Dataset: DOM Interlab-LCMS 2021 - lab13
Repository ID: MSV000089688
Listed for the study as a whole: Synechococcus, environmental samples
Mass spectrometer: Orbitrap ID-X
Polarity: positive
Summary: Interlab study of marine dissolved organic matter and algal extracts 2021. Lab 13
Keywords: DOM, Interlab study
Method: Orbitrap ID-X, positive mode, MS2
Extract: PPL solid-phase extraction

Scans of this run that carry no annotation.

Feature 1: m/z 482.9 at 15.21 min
m/e|I(rel)
482.9|48
465.8|66
284.5|156
283.5|999
239.4|52
195.3|43
177.3|151
173.5|49
133.2|489
130.2|70
89.1|634

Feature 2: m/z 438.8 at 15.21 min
m/e|I(rel)
421.8|43
240.4|82
239.4|999
177.3|73
133.2|436
89.1|549

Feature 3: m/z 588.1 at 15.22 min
m/e|I(rel)
588.1|999
588.1|34
588.0|24
547.7|20
424.5|22
313.5|38
297.6|36
283.5|111
187.5|21
173.5|169
173.5|30
144.0|19
138.6|24
133.2|39
111.1|19
96.2|18
94.1|21
89.1|40
75.4|24

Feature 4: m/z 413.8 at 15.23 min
m/e|I(rel)
413.8|330
413.7|999
413.7|214
413.6|70
396.7|100
395.7|544
308.6|356
305.7|63
235.7|52
227.4|64
225.1|56
192.3|81
191.3|908
182.1|64
175.3|307
174.3|67
173.5|728
173.3|428
164.7|57
151.7|56
112.4|60
95.2|93
91.1|52
87.1|62
69.1|85
64.5|56

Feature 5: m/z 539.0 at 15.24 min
m/e|I(rel)
539.1|754
523.0|71
522.0|95
300.6|339
299.6|333
286.6|47
285.6|100
284.6|67
283.6|999
282.6|357
282.6|813
281.6|321
227.5|41
173.5|121
103.2|73
85.2|138
71.2|212

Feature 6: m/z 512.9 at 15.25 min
m/e|I(rel)
512.9|118
496.9|44
495.9|93
328.5|182
327.5|999
283.5|119
239.4|43
177.3|208
173.5|161
134.2|68
133.2|800
130.2|96
89.1|808
87.1|43

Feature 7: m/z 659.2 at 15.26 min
m/e|I(rel)
659.2|483
642.1|62
460.7|173
459.7|806
415.7|56
283.5|52
265.4|49
221.4|68
177.3|279
173.5|377
134.2|77
133.2|959
131.2|43
90.2|52
89.1|999
87.1|72

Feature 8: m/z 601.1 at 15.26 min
m/e|I(rel)
601.1|413
584.0|75
561.1|78
560.1|94
454.8|68
453.8|225
425.7|136
416.7|169
415.7|969
371.6|65
328.5|47
327.5|51
327.5|200
309.6|63
227.4|50
221.4|79
178.3|44
177.3|306
173.5|59
146.9|52
134.2|46
133.2|864
101.2|46
95.2|112
89.1|999
87.1|45

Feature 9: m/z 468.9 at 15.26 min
m/e|I(rel)
453.8|139
452.8|132
382.5|69
327.5|154
285.5|128
284.5|867
283.5|834
240.4|67
239.4|88
185.8|65
178.3|106
177.3|199
173.5|554
154.9|60
134.2|115
133.2|786
130.2|102
120.9|58
111.1|57
90.2|152
89.1|999
85.2|83

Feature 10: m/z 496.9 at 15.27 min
m/e|I(rel)
481.8|50
480.9|95
458.6|45
353.6|47
327.5|115
285.5|70
284.5|470
283.5|999
253.2|45
195.3|51
177.3|176
173.5|100
173.5|136
134.2|101
133.2|680
127.1|45
120.1|45
117.0|42
108.0|40
90.2|124
89.1|917
87.1|57
70.3|42

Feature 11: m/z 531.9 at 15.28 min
m/e|I(rel)
531.9|999
499.7|48
434.6|45
332.4|48
315.3|46
248.9|40
246.8|51
241.5|48
233.8|44
233.4|172
213.4|42
173.5|94
173.5|528
173.5|132
151.2|198
122.5|43
121.8|51
114.9|46
104.2|40
93.1|46
89.1|111

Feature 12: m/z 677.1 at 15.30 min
m/e|I(rel)
486.9|62
468.9|84
283.5|129
234.4|176
233.4|999
173.5|61
146.9|40
146.9|44
146.8|49

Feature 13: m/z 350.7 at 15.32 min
m/e|I(rel)
350.6|167
350.5|62
310.6|353
275.4|58
240.0|51
173.5|204
152.3|77
151.2|999
142.0|47
133.2|81
130.2|69
129.9|46
101.2|54
96.9|49
89.1|623
80.0|47
75.5|53
71.2|67
68.8|45

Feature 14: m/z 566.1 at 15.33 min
m/e|I(rel)
566.1|585
328.7|67
327.7|268
311.6|225
310.6|965
309.6|309
300.6|68
299.6|305
283.6|202
282.6|999
281.6|318

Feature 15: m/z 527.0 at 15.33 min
m/e|I(rel)
511.9|86
510.9|54
496.9|42
371.6|58
329.5|162
328.5|632
327.5|695
283.5|65
239.4|62
178.3|65
177.3|269
173.5|195
173.5|50
134.2|170
133.2|922
119.3|49
90.2|165
89.1|999
87.1|73

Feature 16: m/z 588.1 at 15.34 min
m/e|I(rel)
588.1|999
588.0|18
465.6|12
412.4|13
317.0|12
297.6|26
283.5|74
237.4|11
230.6|11
208.7|12
186.9|12
175.3|11
173.5|123
166.2|13
159.1|11
133.2|16
133.1|12
80.1|12

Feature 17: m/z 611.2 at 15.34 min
m/e|I(rel)
605.5|48
567.1|407
566.2|54
566.1|999
565.1|122
548.1|51
327.7|243
311.6|144
311.6|86
310.6|734
309.6|285
300.6|72
299.6|377
283.6|212
282.6|687
281.6|286
213.8|44
197.4|40
195.2|41
173.5|429
172.0|46
155.9|46
131.5|45
104.3|40
102.4|41
82.6|46

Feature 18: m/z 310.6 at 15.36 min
m/e|I(rel)
310.7|46
310.6|999
310.5|119
310.5|120
270.5|70
173.5|224
162.5|49
161.3|204
149.7|46
135.2|193
98.1|39
85.9|42
78.2|43
75.4|44
75.0|43
72.2|47
70.5|39
58.6|42
58.5|39

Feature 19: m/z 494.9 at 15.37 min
m/e|I(rel)
495.1|486
478.9|162
477.9|557
461.1|55
429.2|59
409.3|75
286.6|88
286.5|59
285.6|155
227.5|153
227.4|61
216.6|61
173.5|999
165.6|60
163.8|64
157.1|63
127.5|61
117.2|150
113.1|68
111.2|66
99.2|88
97.2|68
89.1|89
85.2|386
71.2|500

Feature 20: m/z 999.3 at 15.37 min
m/e|I(rel)
864.4|122
503.6|80
445.6|122
430.5|232
429.5|239
421.5|77
374.9|81
372.5|140
371.5|406
360.4|218
359.4|510
356.4|341
355.4|849
341.4|96
299.4|467
285.3|494
281.3|164
258.7|77
240.7|86
225.3|125
224.8|78
223.3|161
221.3|105
187.0|68
173.5|999
167.2|80
149.2|103
114.2|92

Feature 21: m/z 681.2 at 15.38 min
m/e|I(rel)
681.4|85
665.1|618
664.3|46
664.1|978
663.3|150
645.0|41
609.0|402
608.0|743
590.2|75
552.9|341
551.9|809
526.1|52
496.8|329
495.8|999
491.9|100
440.6|123
439.6|278
383.5|65
347.2|47
312.6|48
310.6|49
286.0|44
173.5|312
126.7|44

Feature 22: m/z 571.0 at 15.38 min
m/e|I(rel)
556.0|73
555.0|84
473.3|53
448.7|51
373.6|168
372.6|736
371.6|652
364.5|51
357.2|54
309.5|49
281.5|108
178.3|81
177.3|214
173.6|50
173.5|311
144.8|54
134.2|231
133.2|899
90.2|119
89.1|999
85.2|55
78.9|52

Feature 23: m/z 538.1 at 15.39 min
m/e|I(rel)
538.1|273
300.6|88
299.6|311
283.6|208
282.6|999
281.6|337

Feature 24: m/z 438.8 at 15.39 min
m/e|I(rel)
421.8|47
357.5|41
240.4|83
239.4|999
177.3|77
151.2|43
133.2|430
89.1|557

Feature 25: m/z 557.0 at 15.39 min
m/e|I(rel)
557.0|316
541.0|52
539.9|75
372.6|244
371.6|999
327.5|87
283.5|92
177.3|267
173.5|46
134.2|70
133.2|983
130.2|41
89.1|992
87.1|46

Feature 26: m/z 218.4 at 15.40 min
m/e|I(rel)
218.4|999
218.4|392
218.4|89
218.3|21
200.4|106
185.3|20
173.5|41
167.1|17
164.1|18
149.7|18
106.2|62
102.2|36
88.2|126
76.2|18
70.1|63
63.4|19
57.1|19
57.1|63

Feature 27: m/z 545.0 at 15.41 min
m/e|I(rel)
501.2|68
491.2|68
402.7|68
384.7|148
383.7|344
356.6|332
355.6|999
249.2|68
214.0|69
173.5|275
173.5|368
155.3|137
134.1|68
124.9|67
117.5|59
97.5|67
95.2|163
94.5|61
89.1|112
82.1|78
81.3|62
79.0|72
75.1|77
73.1|58
72.2|61

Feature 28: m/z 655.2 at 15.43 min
m/e|I(rel)
655.2|110
638.1|79
312.6|181
311.6|999
311.6|40
173.5|138
89.1|64

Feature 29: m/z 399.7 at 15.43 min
m/e|I(rel)
399.7|31
399.7|41
399.7|999
399.7|113
385.2|35
347.2|30
313.2|29
293.0|28
270.5|28
253.2|31
204.9|33
199.3|33
194.1|29
173.5|124
173.5|35
160.4|27
156.9|28
148.0|31
146.9|43
146.8|31
133.8|31
132.5|31
110.3|34
108.1|29
103.1|29
89.0|33
83.2|30
75.4|32

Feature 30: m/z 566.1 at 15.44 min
m/e|I(rel)
566.1|713
328.7|80
327.7|306
311.6|226
310.6|999
309.6|337
300.6|77
299.6|348
283.6|195
282.6|983
281.6|332
